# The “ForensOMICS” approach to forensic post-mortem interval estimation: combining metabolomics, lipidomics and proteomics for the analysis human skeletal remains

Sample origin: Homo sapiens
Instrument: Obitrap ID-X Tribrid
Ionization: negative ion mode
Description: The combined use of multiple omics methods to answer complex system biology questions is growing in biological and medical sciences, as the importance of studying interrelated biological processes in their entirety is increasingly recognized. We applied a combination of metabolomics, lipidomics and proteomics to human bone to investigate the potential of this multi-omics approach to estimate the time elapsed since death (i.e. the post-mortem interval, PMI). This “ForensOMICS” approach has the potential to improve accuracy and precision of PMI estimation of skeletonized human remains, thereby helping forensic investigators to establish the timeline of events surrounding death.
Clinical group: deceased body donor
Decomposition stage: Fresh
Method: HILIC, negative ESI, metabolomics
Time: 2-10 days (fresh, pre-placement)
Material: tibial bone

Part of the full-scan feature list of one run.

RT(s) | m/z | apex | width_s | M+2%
123 | 463.268 | 4.5e4 | 9 | -
123 | 631.999 | 4.1e4 | 6 | -
123 | 362.268 | 3.9e4 | 5 | -
123 | 525.149 | 3.7e4 | 12 | -
123 | 463.093 | 3.7e4 | 5 | -
123 | 603.007 | 3.4e4 | 5 | -
123 | 486.311 | 3.0e4 | 8 | -
123 | 889.239 | 3.0e4 | 4 | -
123 | 411.251 | 2.9e4 | 11 | -
124 | 425.255 | 1.2e5 | 5 | -
124 | 469.282 | 7.7e4 | 5 | -
124 | 565.189 | 7.3e4 | 11 | -
124 | 524.998 | 7.1e4 | 5 | -
124 | 581.047 | 5.6e4 | 6 | -
124 | 805.554 | 4.6e4 | 5 | -
124 | 603.154 | 3.2e4 | 12 | -
124 | 919.639 | 3.2e4 | 5 | -
124 | 356.287 | 2.9e4 | 8 | -
125 | 841.439 | 7.3e4 | 9 | -
125 | 831.421 | 5.2e4 | 6 | -
125 | 669.503 | 4.8e4 | 7 | -
125 | 658.331 | 4.5e4 | 4 | -
125 | 909.427 | 3.9e4 | 9 | -
125 | 430.218 | 3.4e4 | 9 | -
125 | 519.193 | 1.5e5 | 12 | -
125 | 825.466 | 1.3e5 | 8 | -
125 | 773.453 | 1.1e5 | 8 | -
125 | 651.501 | 9.8e4 | 14 | -
125 | 763.434 | 8.5e4 | 8 | -
125 | 625.519 | 6.3e4 | 5 | -
125 | 389.196 | 6.2e4 | 5 | -
125 | 526.354 | 6.2e4 | 11 | -
125 | 433.278 | 5.8e4 | 7 | -
125 | 571.491 | 5.2e4 | 10 | -
125 | 510.305 | 4.6e4 | 10 | -
125 | 779.409 | 4.5e4 | 8 | -
125 | 509.331 | 4.0e4 | 10 | -
125 | 541.267 | 3.2e4 | 6 | -
126 | 1066.992 | 1.5e5 | 5 | -
126 | 384.235 | 1.4e5 | 6 | -
126 | 587.180 | 1.2e5 | 12 | -
126 | 657.528 | 1.2e5 | 10 | 26
126 | 1011.738 | 1.2e5 | 6 | 34
126 | 693.528 | 1.1e5 | 7 | -
126 | 642.003 | 1.0e5 | 4 | -
126 | 425.203 | 9.5e4 | 9 | -
126 | 612.518 | 7.6e4 | 4 | -
126 | 368.278 | 7.2e4 | 5 | -
126 | 1079.726 | 6.0e4 | 5 | -
126 | 1095.700 | 5.8e4 | 3 | -
126 | 645.474 | 5.4e4 | 5 | -
126 | 795.527 | 5.3e4 | 5 | -
126 | 751.462 | 5.3e4 | 6 | -
126 | 509.286 | 5.0e4 | 7 | -
126 | 659.486 | 5.0e4 | 4 | -
126 | 633.483 | 5.0e4 | 6 | -
126 | 513.307 | 4.6e4 | 7 | -
126 | 819.449 | 4.3e4 | 8 | -
126 | 493.307 | 4.0e4 | 9 | -
126 | 733.413 | 3.9e4 | 4 | -
126 | 643.456 | 3.7e4 | 4 | -
126 | 470.285 | 3.5e4 | 4 | -
126 | 656.531 | 3.5e4 | 12 | -
126 | 431.030 | 3.3e4 | 15 | -
126 | 643.530 | 3.1e4 | 7 | -
126 | 418.305 | 3.1e4 | 5 | -
126 | 847.394 | 3.1e4 | 10 | -
126 | 608.289 | 2.9e4 | 6 | -
126 | 429.215 | 1.4e5 | 9 | -
126 | 405.226 | 1.1e5 | 6 | -
126 | 426.299 | 7.2e4 | 5 | -
126 | 509.175 | 6.9e4 | 13 | -
126 | 679.463 | 6.6e4 | 6 | 34
126 | 683.474 | 6.5e4 | 6 | -
126 | 579.008 | 6.1e4 | 6 | -
126 | 1027.713 | 6.1e4 | 4 | -
126 | 487.194 | 6.0e4 | 7 | -
126 | 870.609 | 5.7e4 | 10 | -
126 | 441.188 | 5.5e4 | 12 | -
126 | 713.471 | 4.9e4 | 8 | -
126 | 959.724 | 4.9e4 | 6 | -
126 | 452.222 | 4.5e4 | 8 | -
126 | 1085.680 | 3.8e4 | 7 | -
126 | 842.445 | 3.4e4 | 9 | -
126 | 553.125 | 3.4e4 | 5 | -
127 | 357.216 | 1.5e5 | 6 | 34
127 | 504.223 | 9.1e4 | 11 | -
127 | 670.541 | 8.4e4 | 5 | -
127 | 912.656 | 8.0e4 | 11 | -
127 | 671.544 | 6.8e4 | 5 | -
127 | 893.453 | 6.7e4 | 9 | -
127 | 463.288 | 6.5e4 | 10 | -
127 | 363.219 | 6.2e4 | 4 | -
127 | 675.557 | 6.2e4 | 7 | -
127 | 481.222 | 5.0e4 | 8 | -
127 | 493.190 | 5.0e4 | 10 | -
127 | 774.459 | 4.5e4 | 8 | -
127 | 429.239 | 4.3e4 | 9 | -
127 | 728.502 | 4.3e4 | 5 | -
127 | 765.434 | 4.2e4 | 7 | -
127 | 380.240 | 4.0e4 | 6 | -
127 | 747.451 | 4.0e4 | 5 | -
127 | 362.253 | 3.7e4 | 6 | -
127 | 806.557 | 3.7e4 | 6 | -
127 | 659.562 | 3.5e4 | 8 | -
127 | 1005.719 | 3.2e4 | 2 | -
127 | 421.241 | 3.0e4 | 5 | -
127 | 381.310 | 3.0e4 | 6 | -
127 | 1147.713 | 2.8e4 | 7 | -
127 | 417.284 | 1.4e5 | 7 | -
127 | 741.455 | 1.1e5 | 6 | -
127 | 366.299 | 9.4e4 | 5 | -
127 | 673.578 | 7.8e4 | 12 | -
127 | 419.206 | 5.9e4 | 5 | -
127 | 613.109 | 4.1e4 | 8 | -
127 | 366.086 | 3.9e4 | 29 | -
127 | 961.439 | 3.5e4 | 12 | -
128 | 556.347 | 1.4e5 | 12 | -
128 | 497.202 | 9.9e4 | 8 | -
128 | 572.209 | 4.4e4 | 12 | -
129 | 395.261 | 1.1e5 | 7 | -
129 | 660.516 | 1.1e5 | 5 | -
129 | 913.659 | 5.1e4 | 10 | -
129 | 523.319 | 3.8e4 | 4 | -
129 | 561.177 | 3.5e4 | 9 | -
129 | 527.357 | 3.5e4 | 9 | -
129 | 542.230 | 3.3e4 | 5 | -
129 | 486.305 | 3.1e4 | 5 | -
129 | 630.518 | 3.1e4 | 6 | -
129 | 828.449 | 2.9e4 | 6 | -
129 | 616.984 | 1.4e5 | 7 | -
129 | 639.193 | 9.1e4 | 13 | -
129 | 481.351 | 7.8e4 | 5 | -
129 | 600.397 | 4.7e4 | 12 | -
129 | 416.316 | 4.6e4 | 5 | -
129 | 474.243 | 4.1e4 | 8 | -
129 | 701.163 | 3.6e4 | 10 | -
129 | 935.260 | 3.3e4 | 4 | -
129 | 352.284 | 3.1e4 | 11 | -
129 | 887.436 | 3.0e4 | 6 | -
130 | 415.315 | 1.0e5 | 4 | -
130 | 392.315 | 9.9e4 | 6 | -
130 | 707.181 | 6.4e4 | 8 | -
130 | 577.162 | 4.7e4 | 13 | -
130 | 633.176 | 4.2e4 | 11 | -
130 | 495.046 | 3.6e4 | 9 | -
130 | 794.977 | 3.3e4 | 5 | -
130 | 659.115 | 1.4e5 | 5 | 41
130 | 662.990 | 1.1e5 | 6 | -
130 | 583.117 | 7.4e4 | 6 | 32
130 | 538.313 | 3.6e4 | 6 | -
130 | 645.150 | 3.3e4 | 8 | -
130 | 397.167 | 3.3e4 | 5 | -
130 | 680.016 | 3.2e4 | 5 | -
130 | 685.362 | 3.1e4 | 6 | -
130 | 727.102 | 3.0e4 | 3 | -
130 | 655.066 | 3.0e4 | 7 | -
130 | 713.136 | 2.9e4 | 4 | -
131 | 467.299 | 6.4e4 | 8 | -
131 | 651.472 | 5.9e4 | 6 | -
131 | 649.011 | 4.9e4 | 5 | -
131 | 773.375 | 4.5e4 | 19 | -
131 | 775.167 | 3.9e4 | 4 | -
131 | 588.328 | 3.6e4 | 6 | -
131 | 827.447 | 3.5e4 | 6 | -
131 | 416.336 | 2.9e4 | 6 | -
131 | 697.991 | 2.9e4 | 7 | -
131 | 459.291 | 2.8e4 | 4 | -
131 | 811.454 | 4.7e4 | 6 | -
131 | 407.326 | 3.6e4 | 5 | -
131 | 500.276 | 3.2e4 | 8 | -
132 | 375.289 | 4.3e4 | 9 | -
132 | 831.396 | 4.0e4 | 5 | -
132 | 717.419 | 3.5e4 | 6 | -
132 | 465.320 | 3.3e4 | 8 | -
133 | 395.242 | 5.5e4 | 5 | -
133 | 375.164 | 5.2e4 | 5 | -
133 | 419.299 | 3.9e4 | 6 | -
133 | 564.328 | 9.1e4 | 6 | -
133 | 468.894 | 8.1e4 | 13 | -
133 | 536.882 | 6.7e4 | 12 | -
133 | 400.907 | 5.8e4 | 16 | -
133 | 480.307 | 5.0e4 | 6 | -
133 | 712.986 | 3.1e4 | 6 | -
133 | 672.856 | 3.0e4 | 9 | -
134 | 730.997 | 1.5e5 | 7 | -
134 | 394.294 | 1.5e5 | 5 | -
134 | 559.344 | 8.7e4 | 18 | -
134 | 666.981 | 6.0e4 | 6 | -
134 | 604.869 | 5.8e4 | 11 | -
134 | 409.276 | 3.7e4 | 9 | -
134 | 542.838 | 3.6e4 | 27 | -
134 | 656.882 | 3.4e4 | 12 | -
134 | 578.866 | 3.2e4 | 18 | -
134 | 407.242 | 3.2e4 | 6 | -
134 | 443.299 | 3.1e4 | 14 | -
134 | 684.337 | 2.9e4 | 19 | -
135 | 357.299 | 5.1e4 | 10 | -
135 | 582.878 | 4.6e4 | 16 | -
135 | 627.144 | 3.6e4 | 6 | -
